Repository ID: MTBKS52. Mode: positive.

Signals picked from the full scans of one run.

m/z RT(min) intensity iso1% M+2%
614.565 15.43 1.9e1 - -
524.503 15.44 4.9e1 46 -
562.517 15.44 4.1e1 - -
554.548 15.44 3.6e1 - -
558.500 15.44 2.0e1 - -
241.884 15.44 1.6e1 - -
302.893 15.44 1.5e1 - -
698.625 15.44 1.4e1 - -
519.461 15.44 8.1e0 - -
465.263 15.44 8.1e0 - -
183.958 15.44 7.1e0 - -
606.592 15.45 4.1e1 - -
496.472 15.45 3.4e1 - -
508.470 15.45 2.7e1 - -
588.532 15.45 2.6e1 - -
138.983 15.45 2.5e1 - -
526.531 15.45 2.3e1 - -
570.601 15.45 1.7e1 - -
167.983 15.45 1.6e1 - -
485.285 15.45 1.4e1 - -
538.524 15.46 5.0e1 - -
537.516 15.46 2.2e1 - -
117.963 15.46 1.7e1 - -
526.424 15.46 8.1e0 - -
338.339 15.47 3.1e1 - -
688.653 15.47 2.5e1 - -
535.489 15.47 2.0e1 - -
928.235 15.47 1.9e1 - -
521.475 15.47 1.8e1 - -
201.978 15.47 8.4e0 - -
109.518 15.47 7.4e0 - -
590.557 15.48 4.2e1 - -
534.492 15.48 3.3e1 - -
103.955 15.48 1.9e1 - -
661.628 15.48 1.9e1 - -
241.887 15.48 1.3e1 - -
687.645 15.48 1.2e1 - -
528.408 15.48 1.1e1 - -
438.365 15.48 8.1e0 - -
578.550 15.48 4.7e1 - -
592.571 15.48 4.6e1 - -
142.990 15.48 3.5e1 - -
484.477 15.48 2.3e1 - -
480.451 15.48 1.8e1 - -
113.517 15.48 1.3e1 - -
105.954 15.48 1.3e1 - -
540.541 15.49 4.1e1 - -
605.587 15.49 2.7e1 - -
244.888 15.49 1.9e1 - -
101.966 15.49 1.4e1 - -
726.681 15.49 1.3e1 - -
725.637 15.49 8.1e0 - -
415.315 15.49 7.1e0 - -
536.506 15.50 4.5e1 - -
508.480 15.50 4.0e1 - -
674.635 15.50 3.2e1 - -
584.590 15.50 2.2e1 - -
562.528 15.51 4.2e1 - -
507.259 15.51 4.2e1 - -
539.530 15.51 3.4e1 - -
575.514 15.51 2.6e1 - -
653.642 15.51 1.8e1 - -
634.624 15.52 4.6e1 - -
608.587 15.52 4.2e1 - -
223.984 15.52 3.5e1 - -
156.992 15.52 1.6e1 - -
371.272 15.52 1.0e1 - -
538.531 15.53 4.5e1 - -
579.565 15.53 3.2e1 - -
518.457 15.53 2.5e1 - -
672.632 15.53 2.2e1 - -
341.270 15.53 1.4e1 - -
185.987 15.53 1.2e1 - -
493.444 15.53 9.1e0 - -
578.561 15.53 4.6e1 - -
610.616 15.53 3.8e1 - -
520.473 15.53 2.5e1 - -
635.606 15.53 2.2e1 - -
555.554 15.53 2.1e1 - -
286.911 15.53 1.7e1 - -
302.898 15.53 1.6e1 - -
112.086 15.53 1.6e1 - -
627.556 15.53 1.2e1 - -
335.277 15.53 1.2e1 - -
574.535 15.54 3.0e1 - -
583.569 15.54 1.5e1 - -
568.574 15.55 4.9e1 - -
623.619 15.55 2.4e1 - -
100.956 15.55 2.1e1 - -
136.019 15.55 1.5e1 - -
467.278 15.55 1.2e1 - -
125.980 15.55 1.0e1 - -
546.488 15.56 2.8e1 - -
598.609 15.56 2.1e1 - -
587.510 15.56 1.7e1 - -
715.177 15.56 1.6e1 - -
609.602 15.57 2.7e1 - -
605.570 15.57 2.0e1 - -
694.707 15.57 1.2e1 - -
580.576 15.58 4.9e1 - -
594.571 15.58 4.1e1 - -
664.660 15.58 2.7e1 - -
102.506 15.58 1.3e1 - -
529.551 15.58 1.0e1 - -
579.552 15.59 3.0e1 - -
625.624 15.59 2.1e1 - -
675.650 15.59 2.0e1 - -
576.537 15.60 5.0e1 - -
284.906 15.60 3.6e1 - -
115.967 15.60 3.4e1 - -
553.535 15.60 3.1e1 - -
635.621 15.60 3.0e1 - -
549.509 15.60 2.8e1 - -
620.595 15.61 5.0e1 59 -
554.547 15.61 4.5e1 54 -
548.506 15.61 4.5e1 - -
652.640 15.61 3.7e1 - -
512.515 15.61 3.3e1 - -
615.541 15.61 1.9e1 - -
541.541 15.61 1.5e1 - -
506.460 15.61 1.4e1 - -
591.547 15.62 4.2e1 - -
313.263 15.62 4.1e1 - -
646.623 15.62 4.0e1 - -
577.538 15.62 3.9e1 - -
357.255 15.62 1.5e1 - -
391.270 15.62 1.2e1 - -
590.551 15.63 5.1e1 - -
524.512 15.63 4.7e1 - -
676.655 15.63 3.2e1 - -
673.632 15.63 1.3e1 - -
531.454 15.63 1.2e1 - -
681.675 15.63 9.1e0 - -
588.538 15.64 3.5e1 - -
607.586 15.64 3.2e1 - -
429.404 15.64 3.1e1 - -
484.470 15.64 2.8e1 - -
927.229 15.64 1.9e1 - -
523.503 15.64 1.6e1 - -
286.899 15.64 1.5e1 - -
730.675 15.64 9.6e0 - -
522.491 15.64 4.5e1 - -
498.486 15.64 2.9e1 - -
647.602 15.64 2.4e1 - -
599.413 15.64 1.3e1 - -
928.244 15.64 1.2e1 - -
223.986 15.65 3.0e1 - -
114.015 15.65 2.1e1 - -
380.316 15.65 1.3e1 - -
341.266 15.65 1.3e1 - -
182.959 15.66 5.2e1 - -
563.527 15.66 3.8e1 - -
567.562 15.66 3.1e1 - -
704.701 15.66 2.5e1 - -
670.609 15.66 2.5e1 - -
507.257 15.66 2.2e1 - -
391.278 15.66 1.5e1 - -
550.518 15.67 4.6e1 - -
686.637 15.67 2.7e1 - -
621.609 15.67 2.6e1 - -
535.492 15.67 2.1e1 - -
628.584 15.67 2.0e1 - -
668.592 15.67 1.9e1 - -
643.584 15.67 1.3e1 - -
430.411 15.67 1.2e1 - -
608.589 15.68 4.7e1 - -
536.505 15.68 4.6e1 - -
610.618 15.68 4.2e1 - -
674.644 15.68 2.8e1 - -
496.465 15.68 2.8e1 - -
651.636 15.68 2.7e1 - -
525.505 15.68 2.5e1 - -
495.473 15.68 1.1e1 - -
538.518 15.69 5.0e1 - -
582.585 15.69 3.9e1 - -
581.568 15.69 3.7e1 - -
553.544 15.69 3.4e1 - -
223.990 15.69 3.3e1 - -
537.502 15.69 3.0e1 - -
103.959 15.69 2.0e1 - -
695.645 15.69 1.6e1 - -
478.423 15.69 1.4e1 - -
648.623 15.69 4.5e1 - -
672.635 15.69 2.5e1 - -
112.084 15.69 1.9e1 - -
566.551 15.70 5.7e1 - -
588.545 15.70 3.9e1 - -
510.489 15.70 3.7e1 - -
657.599 15.70 1.9e1 - -
380.332 15.70 1.9e1 - -
371.259 15.70 1.2e1 - -
649.614 15.71 2.9e1 - -
665.656 15.71 1.7e1 - -
606.577 15.72 5.6e1 - -
636.630 15.72 5.2e1 56 -
429.394 15.72 4.3e1 - -
658.605 15.72 3.8e1 - -
598.602 15.72 2.6e1 - -
556.563 15.72 2.4e1 - -
399.310 15.72 1.5e1 - -
